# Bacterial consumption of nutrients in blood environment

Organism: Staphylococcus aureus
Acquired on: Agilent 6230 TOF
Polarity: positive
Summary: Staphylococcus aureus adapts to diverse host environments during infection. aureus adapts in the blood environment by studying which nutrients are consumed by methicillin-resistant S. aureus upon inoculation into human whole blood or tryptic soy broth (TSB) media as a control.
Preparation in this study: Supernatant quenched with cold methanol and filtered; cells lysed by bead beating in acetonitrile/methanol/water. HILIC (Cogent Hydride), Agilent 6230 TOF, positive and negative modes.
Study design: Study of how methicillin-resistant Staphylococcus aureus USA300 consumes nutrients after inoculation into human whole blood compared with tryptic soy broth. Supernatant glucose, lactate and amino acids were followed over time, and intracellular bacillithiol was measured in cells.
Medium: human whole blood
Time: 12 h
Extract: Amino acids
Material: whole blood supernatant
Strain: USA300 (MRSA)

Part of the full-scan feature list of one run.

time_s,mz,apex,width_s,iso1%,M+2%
10,151.098,1.1e4,9,-,-
10,405.115,8.5e3,35,-,-
12,174.143,8.6e3,13,-,-
12,260.169,7.4e3,9,-,-
15,488.371,8.0e3,28,-,-
16,151.102,1.1e4,9,-,-
18,466.340,8.3e3,12,-,-
19,460.321,6.7e3,6,-,-
21,540.443,8.3e3,10,-,-
23,452.386,7.5e3,7,-,-
24,151.097,1.1e4,14,-,-
30,356.296,8.5e3,8,-,-
30,483.286,7.2e3,29,-,-
31,452.391,7.3e3,18,-,-
33,460.317,7.1e3,24,-,-
34,286.274,7.7e3,23,-,-
34,426.219,7.0e3,6,-,-
35,413.299,1.2e4,9,-,-
35,422.305,8.5e3,21,-,-
36,539.375,1.2e4,11,-,-
37,408.341,1.1e4,10,-,-
37,369.270,9.5e3,20,-,-
37,260.171,8.2e3,18,-,-
37,263.184,6.8e3,18,-,-
38,151.098,1.2e4,6,-,-
38,280.167,8.4e3,18,-,-
38,151.127,8.3e3,6,-,-
38,364.334,7.0e3,21,-,-
38,356.302,7.0e3,5,-,-
43,397.227,9.3e3,37,-,-
44,438.030,1.9e4,12,-,-
44,433.075,1.8e4,12,-,-
44,454.004,1.2e4,12,-,-
44,228.033,1.0e4,10,-,-
44,244.010,7.1e3,7,-,-
45,223.081,2.6e4,9,-,-
45,286.080,7.3e3,8,-,-
46,460.310,7.4e3,10,-,-
46,249.058,6.9e3,7,-,-
46,260.175,6.8e3,7,-,-
47,490.230,9.2e3,10,-,-
49,365.173,1.2e4,9,-,-
49,483.278,8.3e3,8,-,-
49,403.229,7.8e3,12,-,-
50,419.309,7.6e3,13,-,-
51,492.324,1.6e4,7,39,-
51,666.688,1.5e4,13,51,-
51,104.075,1.2e4,8,-,-
51,519.349,1.2e4,17,-,-
51,350.151,9.3e3,49,-,-
51,352.119,8.9e3,9,-,-
51,512.279,6.9e3,15,-,-
52,416.317,1.8e4,11,-,-
52,535.356,1.5e4,6,-,-
52,448.333,1.2e4,12,-,-
52,458.373,1.2e4,36,-,-
52,607.350,1.2e4,5,-,-
52,241.113,1.0e4,9,-,-
52,408.183,9.5e3,9,-,-
52,608.379,7.9e3,5,-,-
52,91.075,7.6e3,8,-,-
52,200.188,7.2e3,10,-,-
53,504.329,3.8e4,6,43,-
53,538.343,3.6e4,11,-,-
53,447.336,3.2e4,12,-,-
53,496.308,2.1e4,14,-,-
53,478.297,1.7e4,12,-,-
53,596.380,9.5e3,11,-,-
53,770.157,7.7e3,41,-,-
53,155.115,7.4e3,38,-,-
53,433.319,7.3e3,8,-,-
54,604.452,3.8e4,8,-,-
54,93.091,1.8e4,15,-,-
54,53.003,8.1e3,11,-,-
54,827.214,7.7e3,47,-,-
54,440.226,7.5e3,11,-,-
54,417.315,6.7e3,7,-,-
55,144.120,1.7e4,15,-,-
55,179.161,1.6e4,16,-,-
55,136.116,8.3e3,8,-,-
56,697.360,2.5e4,7,-,-
56,766.467,1.8e4,6,-,-
56,654.339,1.4e4,5,-,-
56,239.164,9.0e3,13,-,-
57,377.328,3.6e4,9,-,-
57,349.144,3.4e4,17,-,-
58,315.257,4.1e4,12,-,-
58,565.443,3.8e4,8,44,-
58,547.430,3.6e4,6,-,-
58,610.503,3.6e4,9,-,-
58,569.466,3.3e4,6,-,-
58,567.458,3.2e4,8,-,-
58,349.148,3.0e4,10,-,-
58,590.454,2.6e4,10,-,-
58,611.487,2.5e4,7,-,-
58,609.472,2.4e4,8,-,-
58,261.206,2.3e4,5,-,-
58,218.163,1.8e4,9,-,-
58,608.476,1.7e4,7,-,-
58,270.107,1.6e4,12,-,-
